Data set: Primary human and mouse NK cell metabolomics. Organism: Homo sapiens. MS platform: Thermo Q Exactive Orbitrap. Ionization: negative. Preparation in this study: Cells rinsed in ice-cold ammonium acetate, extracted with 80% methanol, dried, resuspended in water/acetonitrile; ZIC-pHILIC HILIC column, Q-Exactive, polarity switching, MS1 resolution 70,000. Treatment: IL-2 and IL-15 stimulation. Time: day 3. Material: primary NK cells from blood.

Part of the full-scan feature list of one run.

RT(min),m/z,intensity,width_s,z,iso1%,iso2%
11.56,314.885,1.3e4,58,-,-,-
11.56,150.936,1.0e4,25,-,-,-
11.56,136.960,9.4e3,42,-,-,-
11.56,261.130,8.6e3,27,-,-,-
11.62,579.024,1.4e5,14,-,-,-
11.62,174.945,1.8e4,132,-,-,-
11.62,166.060,1.2e4,38,-,-,-
11.67,389.022,1.5e4,13,-,-,-
11.67,216.927,1.1e4,65,-,-,-
11.67,329.189,1.0e4,219,-,-,-
11.67,305.035,9.5e3,20,-,-,-
11.73,265.056,1.8e5,17,-,-,-
11.73,203.087,1.2e5,24,-,-,-
11.73,331.182,1.0e5,17,1,21,-
11.73,291.054,8.5e4,20,-,-,-
11.73,353.176,7.5e4,14,-,-,-
11.73,251.061,7.3e4,20,-,-,-
11.73,356.184,6.9e4,20,-,-,-
11.73,359.093,5.4e4,17,-,-,-
11.73,381.074,4.8e4,20,-,-,-
11.73,712.037,4.4e4,14,-,-,-
11.73,287.038,4.3e4,24,-,-,-
11.73,145.102,3.6e4,17,-,-,-
11.73,433.142,3.5e4,14,-,-,-
11.73,380.174,2.9e4,14,-,-,-
11.73,163.047,2.8e4,14,-,-,-
11.73,453.123,2.6e4,14,-,-,-
11.73,459.140,2.4e4,14,-,-,-
11.73,265.044,2.3e4,23,-,-,-
11.73,199.068,2.3e4,20,-,-,-
11.73,227.091,2.2e4,98,-,-,-
11.73,327.047,2.1e4,14,-,-,-
11.73,229.997,1.7e4,99,-,-,-
11.73,205.085,1.6e4,20,-,-,-
11.73,165.062,1.6e4,14,-,-,-
11.73,440.103,1.6e4,20,-,-,-
11.73,132.055,1.5e4,23,-,-,-
11.73,194.077,1.5e4,14,-,-,-
11.73,225.082,1.5e4,14,-,-,-
11.73,175.060,1.4e4,91,-,-,-
11.73,83.023,1.3e4,41,-,-,-
11.73,307.027,1.3e4,17,-,-,-
11.73,229.079,1.3e4,20,-,-,-
11.73,448.989,1.3e4,20,-,-,-
11.73,325.183,1.3e4,69,-,-,-
11.73,263.079,1.2e4,20,-,-,-
11.73,329.158,1.1e4,14,-,-,-
11.73,107.035,1.1e4,37,-,-,-
11.73,408.996,1.1e4,20,-,-,-
11.73,235.990,9.3e3,44,-,-,-
11.73,145.086,8.9e3,17,-,-,-
11.73,109.028,8.3e3,65,-,-,-
11.73,125.059,8.2e3,62,-,-,-
11.73,149.059,7.9e3,48,-,-,-
11.73,172.991,7.6e3,28,-,-,-
11.79,185.089,2.0e5,20,1,7,-
11.79,543.948,1.8e5,20,1,31,15
11.79,170.995,1.8e5,191,-,-,-
11.79,115.919,1.5e5,20,-,-,-
11.79,319.062,1.4e5,17,-,-,-
11.79,203.055,8.3e4,20,-,-,-
11.79,139.005,8.1e4,241,-,-,-
11.79,212.087,7.9e4,20,-,-,-
11.79,219.065,7.4e4,20,-,-,-
11.79,146.094,6.9e4,14,-,-,-
11.79,690.055,6.4e4,14,-,-,-
11.79,340.182,6.2e4,14,-,-,-
11.79,243.080,6.1e4,24,-,-,-
11.79,271.471,5.1e4,20,-,-,-
11.79,419.148,4.7e4,14,-,-,-
11.79,371.174,4.5e4,14,-,-,-
11.79,143.081,4.5e4,20,-,-,-
11.79,230.074,4.2e4,23,-,-,-
11.79,252.080,4.0e4,20,-,-,-
11.79,357.025,3.8e4,23,-,-,-
11.79,334.140,3.8e4,20,-,-,-
11.79,223.086,3.8e4,20,-,-,-
11.79,181.057,3.4e4,20,-,-,-
11.79,347.159,3.3e4,14,-,-,-
11.79,185.076,3.3e4,20,-,-,-
11.79,413.130,3.1e4,17,-,-,-
11.79,463.983,2.9e4,20,-,-,-
11.79,141.065,2.8e4,20,-,-,-
11.79,374.132,2.5e4,20,-,-,-
11.79,300.054,2.3e4,20,-,-,-
11.79,269.071,2.3e4,17,-,-,-
11.79,208.933,2.2e4,31,-,-,-
11.79,205.052,2.2e4,20,-,-,-
11.79,205.076,2.0e4,17,-,-,-
11.79,437.145,1.9e4,14,-,-,-
11.79,269.059,1.9e4,20,-,-,-
11.79,236.104,1.6e4,174,-,-,-
11.79,116.919,1.5e4,14,-,-,-
11.79,433.129,1.5e4,14,-,-,-
11.79,228.065,1.4e4,14,-,-,-
11.79,204.087,1.4e4,17,-,-,-
11.79,246.056,1.4e4,30,-,-,-
11.79,294.177,1.4e4,214,-,-,-
11.79,136.990,1.3e4,44,-,-,-
11.79,301.064,1.3e4,14,-,-,-
11.79,427.007,1.3e4,14,-,-,-
11.79,100.932,1.2e4,14,-,-,-
11.79,172.096,1.1e4,205,-,-,-
11.79,255.038,1.1e4,14,-,-,-
11.79,277.055,1.0e4,17,-,-,-
11.79,210.930,1.0e4,20,-,-,-
11.79,381.087,1.0e4,14,-,-,-
11.79,269.102,1.0e4,164,-,-,-
11.79,123.055,9.7e3,72,-,-,-
11.79,164.034,8.1e3,20,-,-,-
11.79,128.070,7.8e3,13,-,-,-
11.84,285.037,4.6e4,23,-,-,-
11.84,309.051,4.5e4,27,1,20,-
11.84,351.008,2.5e4,20,-,-,-
11.84,327.030,1.9e4,20,-,-,-
11.84,337.184,1.5e4,23,-,-,-
11.84,171.112,1.4e4,47,-,-,-
11.84,264.951,1.2e4,143,-,-,-
11.84,281.021,1.2e4,17,-,-,-
11.84,580.255,1.1e4,78,-,-,-
11.84,396.164,1.1e4,20,-,-,-
11.84,139.050,1.1e4,68,-,-,-
11.84,194.913,9.0e3,31,-,-,-
11.84,318.051,8.5e3,20,-,-,-
11.84,124.006,8.3e3,45,-,-,-
11.90,134.893,1.3e5,37,-,-,-
11.90,136.890,3.7e4,37,-,-,-
11.90,194.089,2.7e4,27,-,-,-
11.90,565.929,1.7e4,27,-,-,-
11.90,316.888,1.6e4,115,-,-,-
11.90,210.084,1.4e4,20,-,-,-
11.90,349.043,1.4e4,23,-,-,-
11.90,391.000,1.2e4,20,-,-,-
11.90,138.940,1.2e4,65,-,-,-
11.90,138.909,1.1e4,48,-,-,-
11.96,206.045,4.6e4,82,-,-,-
11.96,273.882,3.5e4,51,-,-,-
11.96,222.913,3.3e4,17,-,-,-
11.96,254.918,2.3e4,65,-,-,-
11.96,274.879,1.4e4,48,-,-,-
11.96,135.893,1.2e4,27,-,-,-
11.96,118.931,1.1e4,45,-,-,-
11.96,232.936,1.1e4,14,-,-,-
12.01,166.060,1.3e4,20,-,-,-
12.01,233.923,1.0e4,24,-,-,-
12.07,341.190,1.3e5,13,-,-,-
12.07,173.956,4.3e4,171,-,-,-
12.07,249.148,1.6e4,272,-,-,-
12.07,114.950,1.1e4,78,-,-,-
12.07,184.060,9.7e3,212,-,-,-
12.12,293.062,1.8e5,27,1,8,-
12.12,231.061,8.8e4,23,-,-,-
12.12,387.098,3.3e4,23,-,-,-
12.12,174.953,3.1e4,91,-,-,-
12.12,233.058,2.9e4,23,-,-,-
12.12,435.167,2.1e4,16,-,-,-
12.12,251.051,2.1e4,30,-,-,-
12.12,776.373,1.8e4,13,-,-,-
12.12,663.259,1.7e4,16,-,-,-
12.12,189.075,1.6e4,161,-,-,-
12.12,273.075,1.5e4,20,-,-,-
12.12,185.117,1.4e4,74,-,-,-
12.12,105.018,1.3e4,145,-,-,-
12.12,281.149,1.3e4,61,-,-,-
12.12,132.029,1.1e4,41,-,-,-
12.12,100.002,9.7e3,79,-,-,-
12.18,543.292,2.1e5,16,1,37,12
12.18,717.418,1.9e5,16,1,26,-
12.18,557.301,1.0e5,13,1,41,-
12.18,739.390,1.0e5,16,1,50,-
12.18,619.301,1.0e5,16,-,-,-
12.18,559.271,8.8e4,16,-,-,-
12.18,385.160,8.7e4,20,-,-,-
12.18,385.170,8.2e4,16,-,-,-
12.18,891.527,8.1e4,13,-,-,-
12.18,761.381,7.8e4,16,-,-,-
12.18,271.080,7.6e4,23,-,-,-
12.18,543.309,6.8e4,16,-,-,-
12.18,445.191,6.3e4,16,-,-,-
12.18,209.079,5.9e4,20,-,-,-
12.18,383.190,5.5e4,16,-,-,-
12.18,732.411,5.5e4,16,-,-,-
12.18,584.319,5.4e4,10,-,-,-
12.18,755.364,5.3e4,16,1,32,-
12.18,154.060,5.3e4,23,-,-,-
12.18,407.141,5.2e4,23,-,-,-
12.18,581.255,4.6e4,16,-,-,-
12.18,913.508,4.6e4,13,-,-,-
12.18,641.283,3.6e4,16,-,-,-
12.18,355.053,3.6e4,20,-,-,-
12.18,126.054,3.3e4,112,-,-,-
12.18,467.174,3.1e4,16,-,-,-
12.18,485.023,3.0e4,20,-,-,-
12.18,236.098,2.8e4,13,-,-,-
12.18,371.180,2.7e4,16,-,-,-
12.18,777.346,2.7e4,13,-,-,-
12.18,467.158,2.3e4,16,-,-,-
12.18,221.153,2.2e4,228,-,-,-
12.18,837.368,2.1e4,16,-,-,-
12.18,329.070,2.0e4,20,-,-,-
